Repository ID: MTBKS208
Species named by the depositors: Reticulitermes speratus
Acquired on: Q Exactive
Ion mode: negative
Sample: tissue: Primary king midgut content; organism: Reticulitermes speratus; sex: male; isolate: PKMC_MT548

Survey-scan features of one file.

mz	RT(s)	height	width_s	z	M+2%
462.8788	294	2.3e4	125	-	-
518.8308	294	2.3e4	11	-	-
379.8660	294	2.2e4	53	-	-
536.8036	294	2.0e4	21	-	-
298.9638	294	1.8e4	37	-	-
307.8905	294	1.7e4	24	-	-
265.1478	294	1.7e4	19	-	-
473.8386	294	1.6e4	14	-	-
368.9149	294	1.6e4	22	-	-
307.9371	294	1.6e4	19	-	-
291.9110	294	1.3e4	33	-	-
340.8355	295	2.7e4	20	-	-
332.8694	295	2.3e4	54	-	-
703.2605	295	1.8e4	34	-	-
321.8717	295	1.7e4	18	-	-
276.9068	295	1.7e4	78	-	-
248.8870	295	1.5e4	27	-	-
407.2799	298	3.2e4	10	-	-
382.8849	298	2.2e4	79	-	-
412.8817	298	2.2e4	22	-	-
489.8272	298	2.0e4	105	-	-
418.8448	298	1.6e4	58	-	-
293.1788	300	3.4e4	10	-	-
453.3325	300	2.9e4	12	-	-
226.9612	300	2.1e4	123	-	-
521.2132	300	2.0e4	12	-	-
346.9243	300	2.0e4	88	-	-
521.8111	300	2.0e4	35	-	-
384.8848	300	1.5e4	18	-	-
229.9368	300	1.4e4	28	-	-
318.9066	300	1.4e4	19	-	-
660.7087	302	2.6e4	41	-	-
337.9522	302	1.6e4	51	-	-
480.9891	302	1.5e4	40	-	-
449.8634	302	1.5e4	22	-	-
382.9397	302	1.4e4	11	-	-
344.8517	302	1.3e4	17	-	-
296.9475	304	1.9e4	81	-	-
232.8972	304	1.7e4	30	-	-
492.8545	305	1.8e4	30	-	-
478.8487	305	1.7e4	62	-	-
256.9367	305	1.3e4	28	-	-
380.2801	307	2.1e4	8	-	-
261.8508	307	1.5e4	38	-	-
344.8646	307	1.4e4	53	-	-
465.8190	307	1.3e4	22	-	-
237.9074	307	1.3e4	16	-	-
274.9604	309	2.1e4	20	-	-
254.9395	309	1.7e4	44	-	-
280.9167	309	1.4e4	33	-	-
408.8940	309	1.3e4	20	-	-
509.7962	311	2.1e4	20	-	-
389.9081	311	1.9e4	24	-	-
359.9734	311	1.8e4	10	-	-
517.8322	312	2.5e4	81	-	-
410.9345	312	1.7e4	22	-	-
302.9425	312	1.5e4	22	-	-
453.8573	314	2.8e4	81	-	-
309.8792	314	2.6e4	13	-	-
485.8391	314	2.3e4	20	-	-
533.8050	314	1.9e4	13	-	-
298.9642	314	1.5e4	34	-	-
426.8673	314	1.4e4	17	-	-
405.8628	314	1.4e4	17	-	-
374.8459	316	2.0e4	23	-	-
488.8778	316	1.9e4	91	-	-
381.8586	316	1.8e4	55	-	-
457.8345	316	1.7e4	18	-	-
389.8916	316	1.6e4	20	-	-
344.8770	316	1.5e4	9	-	-
292.9577	316	1.4e4	24	-	-
332.9218	316	1.3e4	17	-	-
392.8692	318	1.9e4	47	-	-
520.7764	318	1.9e4	37	-	-
264.9347	318	1.5e4	34	-	-
257.9594	320	3.5e4	73	-	-
404.9179	320	2.6e4	41	-	-
475.8080	320	2.2e4	40	-	-
492.8046	320	2.0e4	28	-	-
439.8141	320	2.0e4	59	-	-
482.8383	320	1.6e4	34	-	-
366.8861	320	1.6e4	27	-	-
383.8791	320	1.5e4	19	-	-
273.8814	320	1.4e4	57	-	-
478.8158	322	1.6e4	12	-	-
508.8747	322	1.5e4	22	-	-
321.9206	323	2.0e4	38	-	-
380.8996	323	1.9e4	108	-	-
444.9103	323	1.8e4	38	-	-
402.9384	323	1.4e4	23	-	-
551.3671	323	1.3e4	8	-	-
376.9227	326	3.3e4	95	-	-
444.8877	326	2.5e4	36	-	-
508.7977	326	1.6e4	25	-	-
307.8906	326	1.5e4	23	-	-
294.9542	326	1.4e4	23	-	-
254.9263	326	1.3e4	19	-	-
521.2126	328	2.1e4	48	-	-
345.8927	328	1.3e4	19	-	-
540.8204	330	3.7e4	12	-	-
414.8771	332	3.7e4	9	-	-
340.8542	332	3.3e4	30	-	-
450.8447	332	3.2e4	17	-	-
523.7732	332	3.1e4	159	-	-
234.9125	332	2.9e4	16	-	-
250.9075	332	2.7e4	34	-	-
297.8272	332	2.5e4	19	-	-
486.7877	332	2.5e4	49	-	-
536.8045	332	2.4e4	20	-	-
332.8696	332	2.3e4	21	-	-
566.7712	332	2.3e4	18	-	-
300.9619	332	2.2e4	61	-	-
459.8046	332	2.2e4	16	-	-
491.8234	332	2.2e4	14	-	-
362.8644	332	2.0e4	26	-	-
386.8815	332	1.6e4	48	-	-
408.8228	332	1.6e4	30	-	-
490.8067	332	1.5e4	14	-	-
339.8378	332	1.3e4	25	-	-
410.8637	334	3.0e4	19	-	-
493.8197	334	1.8e4	26	-	-
501.8578	336	2.5e4	68	-	-
348.8906	336	2.4e4	57	-	-
480.9893	336	2.3e4	9	-	-
346.0554	337	2.9e4	31	-	-
337.9521	337	2.0e4	29	-	-
350.8675	337	1.7e4	17	-	-
426.8325	337	1.4e4	17	-	-
257.9131	339	1.7e4	35	-	-
232.8970	339	1.5e4	9	-	-
309.8793	339	1.5e4	24	-	-
308.9063	339	1.3e4	11	-	-
518.8315	341	2.5e4	22	-	-
533.8065	341	2.3e4	14	-	-
338.8743	341	1.9e4	43	-	-
384.8851	341	1.9e4	39	-	-
427.8573	341	1.9e4	21	-	-
431.8787	341	1.9e4	21	-	-
299.8820	341	1.9e4	46	-	-
573.7875	341	1.8e4	37	-	-
416.8781	341	1.7e4	32	-	-
389.9084	341	1.4e4	16	-	-
298.2471	341	1.3e4	10	-	-
459.8367	343	2.1e4	26	-	-
359.9734	343	1.5e4	25	-	-
221.9879	344	3.1e4	14	-	-
421.8415	344	2.3e4	22	-	-
230.9859	344	1.8e4	19	-	-
292.9579	344	1.8e4	29	-	-
321.9207	344	1.4e4	23	-	-
336.8797	346	2.4e4	31	-	-
326.8518	346	2.4e4	12	-	-
396.8371	346	2.2e4	12	-	-
412.8523	346	2.2e4	70	-	-
321.8721	346	1.7e4	23	-	-
256.9366	346	1.7e4	23	-	-
387.8329	346	1.6e4	14	-	-
430.8850	346	1.5e4	14	-	-
252.9162	348	1.4e4	37	-	-
307.9367	348	1.3e4	12	-	-
584.4267	350	3.7e4	12	-	-
368.9146	350	1.9e4	43	-	-
419.9845	350	1.7e4	10	-	-
292.9676	350	1.7e4	12	-	-
324.9236	350	1.5e4	12	-	-
377.9071	350	1.3e4	12	-	-
304.9388	351	1.8e4	40	-	-
444.8889	351	1.5e4	14	-	-
504.8023	353	2.7e4	26	-	-
253.9185	353	2.2e4	21	-	-
294.9544	353	1.5e4	14	-	-
492.8546	353	1.4e4	31	-	-
277.8766	353	1.3e4	14	-	-
342.8974	355	2.1e4	33	-	-
458.8613	357	1.8e4	10	-	-
351.9046	357	1.3e4	12	-	-
371.8491	357	1.3e4	21	-	-
437.8472	358	2.0e4	11	-	-
325.1842	360	2.2e4	11	-	-
330.8990	360	2.1e4	120	-	-
424.8670	362	4.0e4	31	-	-
425.8632	362	3.2e4	109	-	-
249.9835	362	2.8e4	29	-	-
268.8737	362	2.7e4	24	-	-
268.9722	362	2.2e4	36	-	-
379.8769	364	3.8e4	16	-	-
248.9811	364	3.6e4	24	-	-
488.8071	364	3.6e4	30	-	-
484.7895	364	3.6e4	22	-	-
340.8353	364	2.7e4	18	-	-
296.9131	364	2.6e4	35	-	-
280.9826	364	2.5e4	20	-	-
334.8637	364	2.5e4	23	-	-
317.9653	364	2.4e4	43	-	-
350.9234	364	2.3e4	26	-	-
307.8904	364	2.1e4	41	-	-
281.9498	364	2.0e4	36	-	-
271.9705	366	3.3e4	24	-	-
230.9556	366	3.3e4	84	-	-
313.2385	366	2.6e4	67	-	-
